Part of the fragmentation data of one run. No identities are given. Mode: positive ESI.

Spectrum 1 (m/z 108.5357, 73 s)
98.5119 100.0
96.0034 24.7
89.5082 35.6
87.0038 30.6

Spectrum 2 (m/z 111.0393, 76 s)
99.0126 76.9
96.0101 70.5
93.0444 46.1
88.0248 76.9
87.0040 100.0

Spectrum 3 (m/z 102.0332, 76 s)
97.0277 100.0
90.0261 15.1
88.0232 91.7
84.9595 43.2
83.0482 48.5
79.0185 31.8

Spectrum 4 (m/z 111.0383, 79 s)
99.0129 64.2
96.0114 78.9
87.0020 100.0

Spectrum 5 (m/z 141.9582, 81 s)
125.0958 100.0
125.0603 62.6
120.0211 45.2
106.9433 35.6

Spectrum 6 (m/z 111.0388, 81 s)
108.0129 49.3
100.0260 86.3
99.0151 100.0
97.0267 78.1
96.0072 67.1
88.0191 61.6
87.0056 63.0

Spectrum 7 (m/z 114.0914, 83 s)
114.0922 100.0
97.0248 15.8

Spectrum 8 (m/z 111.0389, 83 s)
99.0131 52.9
97.0287 47.1
96.0063 58.7
95.0629 27.5
87.0037 100.0

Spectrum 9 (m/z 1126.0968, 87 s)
1037.7769 24.2
1033.9891 21.4
922.0220 37.6
922.0109 37.1
828.1166 23.6
789.9866 22.5
618.8501 30.9
581.1317 23.6
476.0283 29.8
207.1029 30.9
206.1056 32.0
205.0958 100.0
188.0701 88.2
134.9986 29.8

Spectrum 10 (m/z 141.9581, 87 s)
123.0807 98.2
123.0432 36.8
122.9704 77.2
118.9606 63.2
117.9653 59.7
97.0287 96.5
85.0676 100.0

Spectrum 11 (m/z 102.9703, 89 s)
97.0286 98.6
88.0228 100.0
79.0158 100.0

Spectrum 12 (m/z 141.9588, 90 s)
130.0285 81.8
125.0959 77.3
118.9737 36.4
95.0862 89.4
92.0595 100.0

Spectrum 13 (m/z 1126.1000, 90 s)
1105.9041 25.9
1034.4628 30.7
923.0011 27.1
922.0031 66.8
872.8400 21.7
645.3936 21.1
565.9737 24.1
539.1714 29.5
341.9421 36.7
229.9222 27.1
206.1086 27.7
205.0945 62.6
203.0520 25.3
188.0697 100.0

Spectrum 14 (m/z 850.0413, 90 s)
850.0483 33.1
850.0366 27.7
831.0084 27.7
808.9835 45.2
807.9907 100.0
747.7553 30.7
609.8925 28.9
586.9788 28.3
583.9821 27.1
542.0781 27.7
327.0941 34.3
299.9201 34.9
297.9267 25.9
250.9175 32.5

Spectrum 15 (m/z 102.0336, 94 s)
88.0252 100.0
86.0330 40.0

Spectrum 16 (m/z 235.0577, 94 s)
217.9876 54.8
199.1307 69.8
181.1267 71.2
113.0579 79.4
76.0429 100.0

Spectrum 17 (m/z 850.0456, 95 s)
814.1035 31.9
808.0640 31.9
808.0024 100.0
807.2830 42.5
777.2645 36.9
675.9662 29.4
672.7671 38.1
659.0193 34.4
583.9673 30.0
543.9684 35.6
469.0149 46.2
340.9281 41.9
247.9222 36.9
209.0758 32.5

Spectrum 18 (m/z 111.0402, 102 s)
111.0442 57.1
106.1328 35.7
100.0181 75.0
99.9088 15.5
99.0116 66.7
96.0080 89.3
88.0210 100.0
87.0117 92.9

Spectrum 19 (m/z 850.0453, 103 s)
809.0185 37.5
808.0018 100.0
807.9050 46.7
789.1986 48.3
785.9127 38.3
639.0863 43.3
538.9361 37.5
365.1398 44.2
355.0753 36.7
349.2817 41.7
322.9369 37.5
317.1012 64.2
236.9565 40.0
181.0840 37.5

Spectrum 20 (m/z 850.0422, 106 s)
850.0347 60.6
808.0632 27.5
808.0090 100.0
783.9299 26.2
756.1066 27.5
544.9568 38.7
523.9553 25.6
519.1475 26.2
515.0294 34.4
451.9525 32.5
411.9366 28.1
336.9756 33.7
299.9236 28.1
223.0890 29.4

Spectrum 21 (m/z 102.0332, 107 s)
99.5315 52.4
90.6042 30.2
90.0299 17.5
88.0247 100.0

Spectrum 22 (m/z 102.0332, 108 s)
97.0292 100.0
91.9260 4.9
88.0210 52.4
79.0149 37.7

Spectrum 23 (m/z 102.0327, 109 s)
97.0287 48.7
90.0185 53.0
88.0220 53.9
79.1122 23.1
79.0892 38.5
79.0167 100.0
78.9390 57.3

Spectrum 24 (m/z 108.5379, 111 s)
105.6847 22.6
99.9465 10.2
98.5119 100.0
97.5149 32.9
87.0019 39.4

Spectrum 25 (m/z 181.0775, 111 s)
181.0765 36.6
163.9400 46.4
162.0492 40.2
161.9758 42.8
159.9656 80.4
155.0681 57.1
148.9775 48.2
141.9559 100.0
133.0310 40.2
130.9641 43.8
125.9645 57.1
125.0670 57.1
113.9581 54.4
97.9670 34.8

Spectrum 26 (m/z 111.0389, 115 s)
99.0131 53.0
97.0365 50.4
96.0092 37.4
87.0056 100.0

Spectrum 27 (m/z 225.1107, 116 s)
207.1402 34.9
191.1116 12.0
163.1239 62.7
159.9681 65.1
151.0373 60.2
129.0510 59.0
127.1117 43.4
127.0736 39.8
125.0558 57.8
114.0239 100.0
100.1095 68.7
83.0863 77.1

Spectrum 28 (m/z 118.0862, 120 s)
118.0849 100.0
117.9631 17.8
116.9656 13.6

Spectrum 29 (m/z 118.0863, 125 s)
118.0861 100.0
117.9805 7.6
117.9654 16.7
116.9635 18.8

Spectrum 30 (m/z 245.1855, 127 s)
245.1826 72.9
222.0065 42.4
212.1310 34.7
198.9933 39.6
193.1258 36.8
192.0361 34.0
188.1305 39.6
171.1105 29.2
165.0925 45.1
150.1298 29.9
141.1015 38.2
138.1255 36.1
132.1017 29.9
86.0948 100.0

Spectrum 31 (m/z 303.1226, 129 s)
275.0408 15.0
273.1057 14.7
268.1284 18.1
227.0914 14.4
213.0759 14.7
179.0724 14.4
168.0867 16.0
161.0990 18.4
161.0157 15.2
138.0671 16.5
137.0609 100.0
129.1006 17.1
113.0603 19.4
94.0403 21.3

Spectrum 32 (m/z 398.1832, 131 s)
363.1481 54.2
351.0895 42.5
333.1310 49.2
301.0606 40.8
271.1545 38.3
259.0883 48.3
244.1338 44.2
237.1063 55.8
223.1245 51.7
216.1600 38.3
197.1272 41.7
167.0698 100.0
123.0454 42.5
106.8590 42.5

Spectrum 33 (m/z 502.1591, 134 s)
502.1582 100.0
498.4849 30.3
496.5915 25.1
483.3512 30.8
482.1282 29.4
481.2251 30.8
478.8992 29.4
317.0901 29.4
285.1644 23.7
193.0400 32.2
183.9197 25.6
183.0983 24.2
159.0114 28.0
137.0589 73.5

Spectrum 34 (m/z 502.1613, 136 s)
502.1628 100.0
499.2043 20.8
496.8176 19.5
453.1403 25.2
430.3997 23.2
371.6870 18.1
283.1539 18.5
277.1150 17.8
203.0490 19.8
199.1166 20.1
197.0797 22.5
197.0462 19.1
186.0882 17.8
99.0936 19.5

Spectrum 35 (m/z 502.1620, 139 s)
502.1605 100.0
457.1485 32.3
364.0504 25.7
352.9171 27.7
350.0920 28.2
317.0804 26.2
241.8500 31.3
225.1603 25.7
211.1044 27.7
210.0889 29.7
185.0864 24.6
127.0377 52.8
125.0559 24.6
120.0778 28.2

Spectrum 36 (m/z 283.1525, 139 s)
267.1496 100.0
265.1422 75.0
243.1316 100.0
239.1340 68.8
217.9965 84.4
209.1190 96.9
207.1745 82.8
200.9781 73.5
197.1217 79.7
189.0943 96.9
177.0591 71.9
165.1589 76.6
153.0916 79.7
133.0861 96.9

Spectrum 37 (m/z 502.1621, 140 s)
502.1624 100.0
498.5032 15.3
484.3575 14.1
441.4487 15.8
371.2238 13.0
343.1194 15.3
318.0470 13.9
317.1294 13.7
283.0738 13.7
200.1194 13.4
197.0770 18.2
165.0669 13.0
123.0454 14.1
120.9857 13.0

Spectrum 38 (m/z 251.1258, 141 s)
251.1285 100.0
241.9675 36.0
232.0795 28.1
232.0310 30.9
217.1022 62.4
215.1263 29.8
215.0858 31.5
214.9168 41.0
204.0532 38.2
204.0333 35.4
175.1097 32.6
173.0847 33.7
137.0599 32.0
105.0277 29.8

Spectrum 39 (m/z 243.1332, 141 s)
207.1431 23.9
197.1315 100.0
191.1501 35.5
189.0834 23.4
179.0007 34.0
169.1245 32.5
139.1179 31.0
138.0882 25.9
133.1090 25.9
132.1013 35.5
127.0691 30.0
95.0494 26.9
86.0957 23.4
84.0440 42.1

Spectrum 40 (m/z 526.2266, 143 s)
429.1227 50.0
347.1423 54.1
311.1331 95.2
275.1052 58.2
267.0977 42.5
265.1002 47.9
253.0930 50.7
229.0911 43.1
211.0771 97.3
205.1024 42.5
196.1071 41.8
195.1017 100.0
195.0646 47.3
85.0494 42.5

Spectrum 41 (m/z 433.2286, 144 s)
429.2791 49.2
394.2052 41.8
373.0454 44.0
353.1151 44.8
303.1362 69.4
302.1416 72.4
284.1302 44.8
277.1385 44.8
253.1235 49.2
231.1708 100.0
225.1663 53.7
203.0605 44.0
175.0682 42.5
169.0521 41.0

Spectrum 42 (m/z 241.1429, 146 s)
241.1400 100.0
225.1305 30.5
208.9781 29.9
207.0990 32.3
207.0572 34.1
206.0229 32.3
205.0852 27.0
199.0662 31.1
195.1283 37.1
181.1299 29.3
179.0193 31.1
139.1085 34.7
139.0452 38.9
111.0839 41.3

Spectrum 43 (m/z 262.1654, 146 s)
246.1397 59.1
245.1452 68.7
244.1431 44.3
243.1161 51.3
227.1237 52.2
225.1492 69.6
198.1305 49.6
169.0831 42.6
167.1079 65.2
145.0630 100.0
111.0797 53.9
110.1118 45.2
110.0659 54.8
109.1024 46.9

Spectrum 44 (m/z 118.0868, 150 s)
118.0845 100.0
107.5135 31.4
96.6237 23.2
84.4070 22.7

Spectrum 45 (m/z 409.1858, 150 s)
409.1814 100.0
407.1891 18.9
371.0551 18.5
362.0881 18.2
359.2567 21.6
345.1255 23.2
278.1586 18.5
272.1440 21.2
244.1027 18.5
235.0354 22.4
223.1454 35.5
196.0903 21.2
175.0965 21.2
106.0304 23.2

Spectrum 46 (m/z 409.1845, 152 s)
409.1858 100.0
407.6629 38.6
406.6961 31.3
370.8409 47.9
350.1145 36.2
347.1525 29.4
342.1849 43.6
277.1517 35.6
269.1028 25.8
233.1195 30.7
224.0581 31.9
211.0727 28.2
136.0726 29.4
124.0398 38.6

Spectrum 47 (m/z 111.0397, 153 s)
111.0418 65.4
99.0140 88.5
90.8807 25.6
87.0064 100.0

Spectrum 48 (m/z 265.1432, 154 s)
265.1466 54.8
252.0903 44.3
236.9381 52.2
229.1173 50.4
223.8200 76.5
206.0259 46.1
205.1280 53.0
201.1134 60.0
193.0827 80.9
175.0966 100.0
172.0866 48.7
171.1080 61.7
139.0757 44.3
135.0795 47.8

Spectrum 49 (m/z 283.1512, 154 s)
283.1502 100.0
267.1757 23.3
265.1487 25.1
251.0844 38.6
232.0583 25.6
203.1823 29.2
191.0677 26.0
187.1231 27.8
179.1045 23.3
158.9966 23.3
145.1062 29.2
125.1048 22.0
114.0876 22.0
89.0611 22.4

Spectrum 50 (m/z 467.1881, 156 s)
467.1898 100.0
407.2854 16.7
365.0751 16.7
359.9804 14.5
314.1062 16.9
299.0118 15.0
269.0341 15.3
221.0892 13.9
216.0548 16.4
209.0787 12.6
183.0608 15.3
175.1201 12.6
140.0644 12.8
85.0273 15.3

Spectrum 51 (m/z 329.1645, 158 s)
329.1642 67.0
322.1477 41.2
293.1830 62.4
283.1206 38.2
269.1379 100.0
265.0547 38.8
247.0888 35.9
225.1514 37.1
206.0743 37.1
199.0887 44.1
187.0714 44.7
173.0638 44.7
154.1264 40.0
149.0568 47.1

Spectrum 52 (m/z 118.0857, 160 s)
118.0854 100.0
78.0987 19.0

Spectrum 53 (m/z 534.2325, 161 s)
532.3152 24.6
505.5271 25.4
387.1208 24.3
315.1210 31.7
271.1011 100.0
254.1206 25.0
254.0952 31.3
251.1505 23.9
199.0578 23.5
189.0560 23.1
179.0737 26.1
167.0726 25.0
138.0624 23.1
137.0636 56.7

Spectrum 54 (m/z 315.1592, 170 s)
297.1507 55.4
279.1350 81.2
253.1170 54.4
237.0880 66.1
211.0744 100.0
207.0772 55.4
181.0892 64.3
172.0897 65.2
151.0764 66.9
149.0593 85.7
145.0630 68.8
123.0741 62.5
120.0805 53.6
91.0589 56.2

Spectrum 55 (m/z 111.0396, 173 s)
100.0300 49.2
99.0146 43.0
96.9367 50.8
96.0099 100.0
88.0229 50.0
87.0038 55.5
79.0178 59.4

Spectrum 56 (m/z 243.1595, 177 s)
243.1565 100.0
226.1100 41.1
217.0554 48.4
209.1536 50.0
207.1329 42.7
173.0926 49.2
161.0941 46.0
151.1155 62.9
143.1064 46.8
141.1299 47.6
137.0948 45.2
127.0781 54.1
91.0570 52.4
83.0482 40.3

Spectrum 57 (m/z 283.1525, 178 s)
265.0353 76.9
264.1073 68.1
253.2151 74.7
253.0854 58.3
247.1279 59.3
246.1371 67.0
225.1138 69.2
223.1365 63.7
189.0096 71.4
182.0456 70.3
181.1053 70.3
181.0463 100.0
170.9987 67.0
135.0888 79.1

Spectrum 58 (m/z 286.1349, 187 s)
270.2193 69.7
268.1971 77.2
262.2338 100.0
253.1425 81.1
251.1601 70.9
209.1163 65.8
167.1397 77.2
163.1443 74.7
161.1420 84.8
149.0552 81.1
127.0781 74.7
125.1004 92.5
123.8296 70.9
99.0438 86.1

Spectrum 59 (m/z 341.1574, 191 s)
341.1580 100.0
307.1587 30.2
267.1725 26.2
244.1464 27.1
211.0929 25.8
193.1812 26.2
177.0909 25.8
163.0808 38.2
152.0113 32.0
141.0874 25.3
139.1156 30.2
121.0689 37.8
105.0726 33.3
105.0298 25.8

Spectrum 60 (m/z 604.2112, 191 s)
604.2050 33.9
416.1714 40.1
415.1632 100.0
268.1156 16.5
263.0799 33.6
247.0718 15.6
245.1102 20.9
245.0677 32.7
227.0576 47.9
217.0865 18.9
209.0833 15.6
209.0457 37.0
205.0829 31.0
185.0405 20.3

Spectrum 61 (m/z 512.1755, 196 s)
507.5028 35.8
491.2990 32.1
386.2218 31.5
379.0938 35.3
357.1159 30.5
323.1618 33.2
313.1064 29.4
301.1021 50.8
293.1184 31.0
271.1512 36.9
269.1027 29.4
265.1551 31.5
209.1017 35.8
181.0523 100.0

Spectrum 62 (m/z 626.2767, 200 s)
623.9896 63.4
614.8860 59.8
413.1480 52.7
357.1613 54.4
339.0554 61.6
316.1614 52.7
315.1547 56.2
297.1382 100.0
293.0811 66.1
280.1317 63.4
279.1334 75.9
208.0769 51.8
187.0688 52.7
145.0560 52.7

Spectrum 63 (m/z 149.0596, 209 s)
149.0579 100.0
130.9641 46.4
121.0294 47.2
113.9645 40.0
105.0949 12.8
105.0387 50.4

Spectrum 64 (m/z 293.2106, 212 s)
275.0970 44.0
273.0795 48.3
217.1549 43.1
215.1150 42.2
209.1190 48.3
183.1147 58.6
167.1088 57.8
163.0021 53.5
147.1198 44.0
143.1230 47.4
127.0736 100.0
123.0807 44.8
107.0893 44.8
95.0843 47.4

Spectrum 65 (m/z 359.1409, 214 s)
325.2020 80.0
306.1873 52.7
298.0845 55.5
297.1996 55.5
295.1333 61.8
279.1961 60.0
239.0787 61.8
225.1484 71.8
195.0978 52.7
164.0835 63.6
163.0797 100.0
160.1291 59.1
140.0644 57.3
108.0501 58.2

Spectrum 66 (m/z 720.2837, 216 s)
674.2525 20.2
631.3406 17.2
511.1929 14.3
345.1988 14.5
343.1015 34.7
335.1827 15.9
331.1502 48.5
266.0494 13.8
255.0946 14.3
219.1030 14.7
199.0593 24.7
197.0939 13.8
182.0552 26.3
181.0505 100.0

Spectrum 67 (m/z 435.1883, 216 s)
433.2338 100.0
417.1946 83.9
379.2682 44.3
331.2093 42.0
253.1741 60.4
235.1673 43.1
213.1747 40.2
182.0939 38.5
181.0562 89.1
173.1319 37.9
173.0534 34.5
121.0394 55.2
107.0475 60.9
102.0542 36.8

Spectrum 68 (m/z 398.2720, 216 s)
398.2723 100.0
381.2763 39.7
379.1018 45.4
354.0572 39.0
312.1646 36.9
291.0325 39.0
236.1707 35.4
223.1485 36.2
211.1334 48.9
189.1518 40.4
181.0653 37.6
129.0958 48.2
119.0865 36.9
103.0783 40.4

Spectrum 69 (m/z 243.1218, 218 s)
233.0435 37.8
225.1111 100.0
211.1506 45.0
208.1026 49.6
207.1349 85.6
199.8411 42.3
198.0522 45.0
189.0861 37.8
188.0569 42.3
166.0773 52.2
149.1280 52.2
139.0757 46.9
135.0842 50.4
107.0493 36.9

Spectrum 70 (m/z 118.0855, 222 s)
118.0871 100.0
98.7872 36.0

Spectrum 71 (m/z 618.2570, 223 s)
618.2622 100.0
616.2407 25.0
615.2291 40.2
520.3214 19.9
465.1143 22.1
367.2093 21.8
320.1386 25.0
257.1466 21.0
199.0972 25.0
183.0717 21.0
155.0657 22.5
123.0499 21.4
117.0668 21.0
94.0732 22.5

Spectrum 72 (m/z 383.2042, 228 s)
365.2324 57.9
355.0943 67.5
351.2177 100.0
350.1965 55.3
339.0152 56.2
337.1547 45.6
309.2773 48.2
204.1300 57.0
163.0758 53.5
153.1262 46.5
153.0868 45.6
137.0274 56.2
123.0404 52.6
101.0546 47.4

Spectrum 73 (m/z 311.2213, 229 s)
309.2247 52.4
293.2073 68.7
277.1187 41.5
235.1057 46.9
211.1677 100.0
183.1040 46.3
177.1703 46.9
165.1232 44.9
165.0900 43.5
161.1016 46.9
127.0749 40.8
97.0287 41.5
95.0843 77.5
94.0809 52.4

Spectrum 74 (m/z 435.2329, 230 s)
435.2336 100.0
433.2271 69.2
416.2610 53.3
415.2315 55.0
394.1145 55.9
378.1231 45.0
356.0350 50.8
207.0830 50.0
193.0900 50.8
181.0465 63.3
167.0715 70.0
131.0506 46.7
127.0467 58.4
95.0882 58.4

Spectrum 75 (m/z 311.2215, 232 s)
311.2248 93.3
295.1949 69.6
270.9975 50.4
267.1212 43.7
258.1293 44.4
211.1688 100.0
200.1560 53.3
193.1562 50.4
191.1116 48.1
155.1086 51.1
149.0989 51.1
133.1022 43.7
123.0785 49.6
99.0838 60.0

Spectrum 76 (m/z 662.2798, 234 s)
626.4547 30.5
616.2468 28.8
492.9616 28.0
417.1566 100.0
209.0790 83.5
203.0859 30.1
191.0679 75.8
163.0731 29.2
159.1169 27.1
149.0638 31.8
93.0310 26.7
91.0570 28.4
83.9255 32.6
81.0334 30.9

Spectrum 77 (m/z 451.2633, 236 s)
451.2691 100.0
449.3445 65.8
449.1297 47.4
332.2014 64.0
319.0618 58.8
316.1921 50.0
305.1170 50.9
302.0275 52.6
295.2154 64.0
229.1212 65.8
195.1035 50.9
159.0744 70.2
155.1103 57.0
125.0959 49.1

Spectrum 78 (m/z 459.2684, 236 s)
459.2693 46.1
443.2593 34.5
424.2117 41.2
423.2364 38.8
418.2793 44.2
416.2626 92.1
307.2284 37.6
171.1028 34.5
167.1063 44.8
165.1334 35.2
154.1236 100.0
145.0991 35.2
127.1117 36.4
91.0533 33.9

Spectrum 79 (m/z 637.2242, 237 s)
637.2277 100.0
635.3607 33.3
627.1617 23.8
609.3331 23.4
565.1891 23.1
446.8659 24.9
365.0145 23.8
335.1827 22.3
298.0640 32.2
288.0490 24.9
282.1783 30.0
193.0623 24.5
177.0089 22.0
158.9966 22.0

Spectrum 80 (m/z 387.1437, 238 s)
387.1481 57.3
357.1255 72.7
353.2459 58.1
338.1079 57.3
320.1030 53.9
293.0776 56.4
265.0937 59.0
254.8406 64.9
233.0860 58.1
221.0627 75.2
199.1364 62.4
183.0986 61.5
167.0695 100.0
109.0677 63.2

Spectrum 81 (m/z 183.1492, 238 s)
183.1515 59.9
164.9674 3.8
159.9682 46.5
158.2030 34.4
156.1402 100.0
147.1416 10.2
124.0442 25.5
107.0832 39.5
101.0606 48.4
97.9690 35.7
88.9504 3.8

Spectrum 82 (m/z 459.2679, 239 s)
457.2488 65.8
442.2816 64.0
441.2594 100.0
416.3097 66.7
416.2622 86.9
393.1245 64.0
383.2195 56.2
247.1874 54.4
237.1156 61.4
227.1260 59.7
173.1318 54.4
159.1170 56.2
154.1233 99.1
123.0477 61.4

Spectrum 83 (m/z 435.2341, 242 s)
433.2683 95.3
398.3047 84.5
371.1777 70.3
353.2047 81.0
313.1908 79.8
262.1821 69.1
245.0509 71.5
227.1303 67.9
217.1216 100.0
184.1032 70.3
181.0533 90.5
165.1308 69.1
155.0879 66.7
123.1204 67.9

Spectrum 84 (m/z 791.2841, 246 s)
789.3883 67.9
733.5861 42.1
640.1419 47.1
503.6606 44.3
407.2093 41.4
403.2276 54.3
387.2187 44.3
355.1277 45.7
353.0958 67.9
328.0959 45.7
327.1228 100.0
197.0686 42.1
167.0687 43.6
127.0108 50.0

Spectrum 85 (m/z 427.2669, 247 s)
427.2632 100.0
395.2278 19.3
325.2090 18.4
323.1581 16.4
307.1758 21.3
291.2018 20.4
211.0956 17.0
203.1085 21.5
161.0611 17.0
159.1143 17.8
143.0968 21.8
130.0510 16.7
113.0917 15.3
97.0678 15.6

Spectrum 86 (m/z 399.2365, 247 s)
383.2184 94.3
381.2604 75.7
367.2470 81.4
363.1873 88.6
353.2120 75.7
350.1030 81.4
297.2132 78.5
286.1658 100.0
240.1648 97.1
223.1334 82.8
203.1822 84.3
197.1193 80.0
174.1166 98.6
171.0688 90.0

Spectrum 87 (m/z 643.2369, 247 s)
643.2335 91.7
421.2153 41.2
418.1542 43.5
417.1514 48.2
394.9157 45.9
354.0733 46.5
279.2071 44.7
225.0749 64.7
191.0673 100.0
182.0544 41.8
181.0477 71.8
174.0641 67.6
167.0714 55.9
153.1112 41.2

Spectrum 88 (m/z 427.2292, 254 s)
427.2290 100.0
410.2437 10.9
393.2289 11.7
391.2898 11.3
367.2130 10.3
335.2153 10.3
289.0958 11.3
265.1745 13.4
249.1509 12.2
225.1574 11.3
217.1432 13.0
207.1316 12.0
183.1066 12.6
84.9064 13.0

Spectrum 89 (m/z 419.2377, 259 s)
419.2387 39.7
417.2634 44.2
387.2401 100.0
386.2685 35.7
385.2199 49.8
375.2179 33.2
358.0897 37.2
285.1678 38.7
245.1329 56.3
181.9625 32.7
181.0482 47.7
127.1095 31.7
122.1101 37.7
109.0671 38.2

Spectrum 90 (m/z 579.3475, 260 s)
579.3512 100.0
577.2855 48.0
576.3163 42.8
569.0331 42.1
537.5939 43.4
523.3354 53.3
521.3050 50.6
519.2532 41.5
292.1969 44.7
277.1716 45.4
239.1587 44.1
231.0873 48.0
155.1053 44.7
107.0852 42.1

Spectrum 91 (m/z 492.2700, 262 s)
388.2875 85.0
385.1172 81.2
384.1152 73.7
285.1179 75.0
284.1587 73.7
283.1576 85.0
264.1301 76.3
262.1919 80.0
251.1254 78.8
191.1502 75.0
171.1340 100.0
125.0959 92.5
121.0689 97.5
111.0484 91.3

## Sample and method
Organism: Homo sapiens
MS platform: maXis
Run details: time: week 8; material: skin swab, Arm; treatment: personal products resumed; method: C18 positive ESI, maXis Q-TOF; clinical group: healthy
Data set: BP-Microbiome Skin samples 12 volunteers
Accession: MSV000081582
